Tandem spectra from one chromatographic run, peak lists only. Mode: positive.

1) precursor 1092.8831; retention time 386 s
mz,intensity
204.0820,432
226.0801,357
228.1316,284
244.0923,510
246.0951,337
260.1978,519
261.0966,284
297.1187,476
315.1289,596
357.2217,262
414.1992,250
428.2166,330
529.2578,296
616.3649,337
673.3857,999
674.3865,482
772.4503,537
773.4625,255
794.8510,282
839.3877,278
900.5170,498
901.5134,350
999.5811,567
1000.5830,489
1001.5881,271
1025.9415,271
1026.4518,266
1082.4878,364

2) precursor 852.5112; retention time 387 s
mz,intensity
86.0948,57
102.0605,26
116.0708,81
120.0816,36
129.1040,34
136.0728,45
143.1163,36
187.1429,82
197.1356,33
217.1323,73
227.0978,29
231.0967,45
235.1113,29
240.1378,28
242.1843,35
245.1214,28
256.0941,26
344.2031,28
352.1567,33
418.1708,32
420.2429,31
592.2567,27
644.0234,29
825.4498,34
833.1404,30
845.1785,36
850.4960,42
852.5115,999

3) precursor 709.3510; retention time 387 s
mz,intensity
84.0468,469
102.0566,338
120.0795,733
129.1015,287
165.1042,295
183.1168,528
185.1638,220
199.0739,223
201.0773,248
212.0989,320
216.0984,371
226.0794,382
229.1179,999
241.0803,271
244.0935,620
246.0917,228
258.1073,292
263.1385,233
276.1346,364
326.1724,502
357.1762,312
358.1416,305
425.2408,264
428.2486,230
505.2296,251
522.2496,238
538.3334,243
622.0398,241

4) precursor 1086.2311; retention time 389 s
mz,intensity
86.0975,158
112.0739,66
116.0707,999
120.0798,77
129.1031,87
131.0830,68
136.0753,365
142.1207,87
143.1173,133
150.0671,66
166.0811,70
171.1095,99
187.1429,476
199.1815,80
215.1404,81
216.0963,106
217.0792,67
229.1555,423
230.1562,109
237.1233,69
254.1563,98
284.1591,75
343.2092,74
1006.1984,71
1042.4248,70
1057.6980,73
1079.2124,68
1086.2384,256

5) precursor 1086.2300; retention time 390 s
mz,intensity
86.0989,131
113.0751,123
116.0706,999
117.0729,137
120.0798,120
129.1022,98
136.0774,198
137.0758,76
143.1178,212
157.0960,88
159.0748,100
171.1112,120
173.1272,76
187.1419,302
188.1470,128
197.1244,73
199.1397,76
204.0844,77
215.1389,133
216.0988,74
229.1548,359
230.1545,100
251.1016,74
272.1599,74
1017.4364,84
1049.9686,77
1057.4573,109
1086.2242,342

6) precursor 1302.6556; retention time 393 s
mz,intensity
168.0868,150
184.1497,166
326.1717,698
389.2165,188
425.2316,296
440.2089,158
539.2858,216
551.2470,330
552.2431,166
569.2532,460
590.3172,158
635.3422,264
650.3089,224
651.3125,202
652.3035,138
668.3212,741
669.3263,238
670.3267,140
753.4159,154
781.4106,468
782.4135,224
928.4719,426
929.4754,270
943.4985,166
1056.5345,220
1059.5638,192
1223.4817,146
1302.6635,999

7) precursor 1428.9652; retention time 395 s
mz,intensity
86.1005,276
116.0722,643
120.0857,191
136.0791,205
143.1158,288
185.0902,213
215.1348,236
229.1529,290
410.4612,191
619.5608,236
865.3797,216
1326.9440,194
1353.2567,199
1363.9420,216
1381.9360,196
1386.2903,230
1390.3250,396
1390.6661,222
1390.9399,288
1391.2739,319
1391.5945,248
1414.3207,242
1417.9319,213
1420.3517,202
1422.9442,230
1423.6948,196
1427.3368,270
1428.9774,999

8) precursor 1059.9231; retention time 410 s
mz,intensity
102.0552,143
114.8910,123
116.0689,227
136.0773,175
168.0638,175
183.1438,216
199.1021,177
204.0865,227
211.1438,143
212.1007,168
213.1649,127
226.1525,148
227.1062,157
270.1792,136
326.1587,195
328.1845,134
340.1850,168
397.2710,166
660.5832,120
891.1642,123
910.7816,120
937.2479,152
982.2299,143
1010.1877,141
1011.3951,141
1024.0752,132
1027.5778,148
1059.9202,999

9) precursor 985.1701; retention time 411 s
mz,intensity
85.0436,128
86.0984,122
116.0725,216
120.0800,792
136.0740,218
147.1099,111
171.1140,135
176.1037,128
177.1018,999
178.1049,124
204.0903,134
205.0970,301
229.1537,267
237.1236,273
245.1583,147
252.1374,117
265.1151,149
271.0718,119
272.1677,124
287.1896,115
288.1371,166
306.1400,261
313.1017,128
423.1998,111
451.1939,122
516.2662,130
559.6538,130
980.4359,120

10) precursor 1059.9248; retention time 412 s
mz,intensity
86.0978,147
116.0679,107
129.1141,142
138.0559,230
145.0565,112
171.1181,193
177.1008,138
183.1508,131
195.0647,134
227.1006,138
271.1828,142
284.1918,107
289.1202,131
326.1692,142
357.2629,156
460.2539,105
495.2906,136
604.2541,107
792.3640,107
885.6524,120
924.3571,123
942.5328,125
951.8956,134
974.5427,123
999.5042,129
1022.2560,118
1054.2573,160
1059.9198,999

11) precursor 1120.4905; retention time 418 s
mz,intensity
86.0949,114
104.0555,98
116.0717,999
117.0944,109
120.0811,195
129.1017,232
136.0755,216
142.1045,102
143.1219,102
163.0603,131
176.1204,93
186.0860,114
187.1405,181
199.1748,93
205.0931,120
229.1530,235
277.1135,91
346.1252,107
610.8260,109
905.7056,107
971.4722,93
995.0895,96
1039.2167,96
1085.0803,128
1110.1053,126
1115.6759,107
1116.2275,109
1120.4946,192

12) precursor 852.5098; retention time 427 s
mz,intensity
88.0511,108
98.1030,100
111.0679,120
116.0716,87
120.0830,140
136.0714,129
170.0518,84
201.1063,95
217.1274,87
242.1446,97
245.1327,153
257.2014,93
316.1629,95
324.1165,87
404.2085,91
406.7709,84
409.1586,102
425.1539,87
427.1780,84
438.1938,95
471.0617,102
475.1877,84
570.8715,108
742.8566,100
744.4995,86
830.6337,102
850.5251,115
852.5132,999

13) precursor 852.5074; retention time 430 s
mz,intensity
87.0576,124
101.0873,120
114.0400,92
116.0682,96
120.0809,240
126.0530,152
127.0775,152
143.1161,96
157.0803,90
183.1205,136
197.1530,90
199.1093,116
205.1058,94
228.1332,92
252.1373,138
302.1205,110
349.0277,102
441.8893,104
549.7354,114
622.0217,164
751.0078,130
768.0992,100
782.4435,92
795.5292,98
813.3156,98
850.1296,98
850.4875,198
852.5076,999

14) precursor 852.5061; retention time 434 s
mz,intensity
86.0963,105
101.0753,261
119.0489,107
120.0839,191
121.0868,109
129.1073,124
133.0918,109
136.0770,99
159.0943,96
173.0887,96
189.1288,103
205.1102,137
217.0762,118
238.1176,109
275.2202,99
360.2003,109
417.9103,133
490.4701,126
493.1555,99
613.3447,103
622.0216,116
658.3873,101
717.4604,96
808.1353,154
821.7580,103
824.1251,96
848.7540,114
852.5079,999

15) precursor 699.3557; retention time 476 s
mz,intensity
80.0598,82
86.0993,76
93.0705,99
100.0942,73
158.0936,67
166.0591,72
167.1061,78
215.1017,84
250.1333,70
261.0936,67
271.9347,66
347.0987,78
358.1615,87
358.6622,96
365.0998,69
386.1305,79
424.8611,76
488.2136,67
508.9865,75
537.2996,217
538.3044,76
574.2731,66
590.1821,84
596.7794,84
676.8354,72
685.5381,85
692.6942,70
699.3521,999

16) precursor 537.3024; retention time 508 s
mz,intensity
83.0584,80
86.0974,87
104.1122,84
104.1346,119
117.0643,85
121.0802,69
147.0870,70
162.9504,74
177.0160,70
181.0010,89
184.0679,70
195.1118,64
203.0563,112
230.0924,64
236.9592,77
237.1459,69
276.0420,69
289.1505,69
370.1741,72
389.1212,75
422.2135,64
473.2002,82
485.8484,65
486.8614,102
499.1921,69
501.3401,67
502.3299,82
537.3022,999

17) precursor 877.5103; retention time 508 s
mz,intensity
95.0858,27
104.1075,62
126.0574,35
168.0714,27
184.0703,49
217.1478,27
257.1873,29
315.1631,26
342.0606,42
483.2458,27
502.3220,29
507.0996,26
520.3406,43
526.5266,26
542.3182,64
559.9169,26
563.2766,27
576.2522,32
634.2258,38
666.6421,26
670.4001,28
676.1062,27
696.1943,27
701.0082,26
729.0048,27
774.8034,29
874.1567,26
877.5035,999

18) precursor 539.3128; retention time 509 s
mz,intensity
86.0970,76
95.0897,80
104.1080,309
119.9561,57
121.1021,64
146.9818,132
162.9555,60
181.1295,59
185.1062,69
211.0298,69
214.0503,69
255.9148,61
319.1904,92
337.2154,77
337.2731,217
379.1607,71
439.2183,91
447.6929,62
455.1984,76
456.1933,59
473.1931,61
483.1701,70
483.2478,999
484.2504,106
500.2114,60
502.3245,79
533.8428,69
537.2947,57

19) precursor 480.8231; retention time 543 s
mz,intensity
87.0447,472
89.0634,406
104.0048,461
114.0655,527
124.0873,384
129.1412,571
133.0867,736
144.0739,505
145.0134,406
156.9732,439
177.1086,746
183.0856,999
193.0057,417
234.0727,549
235.1051,406
252.8609,439
265.1867,406
277.0885,373
284.8827,395
303.1917,384
304.1770,571
309.9993,373
323.0948,428
342.0020,373
347.2052,571
479.2934,527

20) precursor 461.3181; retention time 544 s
mz,intensity
97.1032,936
110.0706,539
120.0650,698
133.0827,539
147.0775,618
164.9848,603
195.1730,555
198.0054,666
234.9191,650
237.1032,793
245.8874,729
255.0441,555
255.8322,634
280.0673,714
285.1681,555
288.1541,555
299.1145,618
303.1849,999
305.0168,539
313.1685,539
333.1939,634
349.0650,587
352.0394,603
374.0367,587
388.0906,714
458.7686,539

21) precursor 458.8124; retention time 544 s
mz,intensity
86.1049,817
91.0579,802
115.0914,620
120.9927,575
131.0029,651
159.0702,681
164.9771,605
170.9969,560
177.1140,635
211.0328,726
212.9348,620
233.0699,741
238.8607,575
248.9053,711
259.1567,787
263.1314,635
263.9803,681
270.1508,666
272.9325,590
305.8890,999
316.2444,741
331.7148,787
337.2311,605
345.9182,620
347.2000,848
375.2143,666
389.2274,575
391.2305,802

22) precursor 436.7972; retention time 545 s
mz,intensity
147.0075,323
148.9886,394
149.1283,464
162.0507,484
172.9839,333
174.0709,515
177.1179,999
181.9976,474
193.0344,394
207.0553,343
222.8753,343
233.0632,333
240.1223,504
251.0808,394
288.1406,353
289.1303,373
300.2193,545
304.1797,394
349.2656,323
420.2427,383
433.2632,353

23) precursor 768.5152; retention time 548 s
mz,intensity
89.0616,122
129.1029,66
146.0761,79
209.0935,68
210.0952,81
215.1194,73
238.2314,73
245.1896,73
271.1552,68
283.1639,68
300.9435,79
330.9369,77
339.2682,66
349.1395,66
350.9772,77
412.7968,69
414.2726,98
423.1011,69
448.8257,68
454.8782,87
517.3061,89
534.9280,75
642.9947,83
646.3873,94
696.3053,68
738.8524,68
765.4351,69
768.5156,999

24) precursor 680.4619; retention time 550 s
mz,intensity
97.0640,28
177.1194,22
188.0831,29
203.0000,25
280.9099,22
308.8661,25
332.9908,28
339.9881,27
353.0775,29
359.0241,22
371.9439,28
408.8914,28
412.2837,23
422.1813,23
432.8992,29
478.0160,27
486.8794,35
502.9847,28
613.9657,28
622.0300,463
622.2309,25
623.0244,25
626.2648,23
648.8969,24
676.9924,33
677.8451,23
678.2231,29
680.4617,999

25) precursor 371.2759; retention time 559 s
mz,intensity
116.9848,78
121.0256,68
124.0928,61
129.9991,89
133.0317,52
133.1028,88
147.9590,56
163.0191,57
175.1614,74
177.9380,80
199.0113,75
200.1095,87
215.1409,151
216.9694,63
228.9991,49
229.0864,52
232.0149,57
260.2014,56
267.9299,57
268.9431,57
274.9961,80
285.9948,78
313.9292,50
315.1564,64
347.8144,57
356.0015,66
369.4289,50
371.2751,999

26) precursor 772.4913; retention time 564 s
mz,intensity
89.0615,80
119.0627,79
149.1342,59
150.0389,56
152.1407,71
157.0479,58
159.0777,77
177.0149,56
210.9461,59
232.9818,77
243.2443,61
289.0188,64
323.2698,55
331.9357,71
355.9300,58
360.8459,55
416.0548,61
446.2973,61
525.2774,61
556.8116,53
565.5631,77
583.9531,66
622.0280,77
648.8257,63
743.5234,58
754.3955,69
770.3548,55
772.4894,999

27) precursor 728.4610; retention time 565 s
mz,intensity
89.0692,91
104.0697,69
111.0930,75
117.0622,62
129.1028,45
168.0637,55
171.0229,47
171.0567,40
177.1166,52
195.9209,58
203.0623,41
207.1113,44
221.1362,65
251.1470,40
292.2321,44
330.1016,45
388.9920,40
405.8452,48
428.1998,50
441.5300,42
500.4592,50
575.0599,42
610.0205,45
612.9017,40
622.0269,114
641.3245,55
687.1689,59
728.4627,999

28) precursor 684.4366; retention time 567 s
mz,intensity
132.0771,59
155.0659,53
171.0611,49
179.1042,52
181.0146,57
207.0971,45
233.0943,48
235.1509,43
247.2018,48
252.9590,42
260.0475,63
282.0641,56
295.9832,55
400.9294,41
407.1001,43
448.0803,53
471.0836,53
475.9939,59
542.6816,42
552.6205,42
577.3893,56
622.0311,732
623.0320,137
624.0453,53
666.2988,56
681.5204,45
682.3252,62
684.4366,999

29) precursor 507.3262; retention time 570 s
mz,intensity
126.9768,19
127.0388,29
127.9555,30
138.0538,22
139.0401,19
139.0695,18
155.0722,79
171.0607,81
184.1095,30
187.0810,19
188.0641,18
200.0957,25
202.1002,22
213.0916,18
216.0946,22
241.0971,19
243.1166,26
245.0994,19
286.1731,24
313.2884,24
381.1948,25
421.2229,46
423.2443,19
436.2734,21
444.9839,18
460.1646,18
501.0380,18
507.3283,999

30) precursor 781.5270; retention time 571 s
mz,intensity
85.0308,49
133.0592,40
133.1005,40
145.0470,67
162.0837,42
177.1221,33
190.0105,47
200.2108,44
259.0609,41
297.8745,33
315.9370,46
340.0194,33
366.8805,50
417.9554,39
497.0493,36
538.8210,39
558.0138,46
561.7965,44
596.3430,47
600.1412,35
650.9855,53
665.6268,47
685.1121,42
694.2239,40
696.0430,45
716.3804,42
739.2740,36
781.5272,999

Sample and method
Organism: Solanum tuberosum
MS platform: maXis Impact
Study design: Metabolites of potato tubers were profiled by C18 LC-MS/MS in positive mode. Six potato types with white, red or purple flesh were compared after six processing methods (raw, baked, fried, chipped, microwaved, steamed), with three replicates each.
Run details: method: C18 reversed-phase, positive polarity, maXis Impact; material: potato tuber; strain: All Red; flesh color: Red; treatment: Baked
Study: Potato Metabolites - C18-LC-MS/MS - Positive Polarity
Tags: Potato metabolites
